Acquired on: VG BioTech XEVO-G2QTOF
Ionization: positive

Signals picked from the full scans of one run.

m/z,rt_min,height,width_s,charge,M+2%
118.945,14.71,5.4e2,1,-,-
156.967,14.72,3.5e2,1,-,-
187.962,14.73,3.8e2,1,-,-
182.962,14.76,3.5e2,1,-,-
142.962,14.76,6.4e2,3,-,-
241.883,14.77,3.5e2,1,-,-
114.969,14.80,3.5e2,0,-,-
184.988,14.80,4.0e2,1,-,-
145.955,14.84,5.4e2,1,-,-
159.972,14.85,5.4e2,1,-,-
156.966,14.85,4.1e2,1,-,-
107.951,14.86,5.4e2,2,-,-
145.927,14.87,5.6e2,1,-,-
182.986,14.88,4.7e2,2,-,-
117.935,14.89,7.3e2,1,-,-
145.956,14.89,3.5e2,2,-,-
159.964,14.90,4.6e2,1,-,-
182.984,14.91,5.0e2,1,-,-
241.885,14.91,4.0e2,2,-,-
96.962,14.92,6.4e2,1,-,-
161.970,14.92,4.1e2,2,-,-
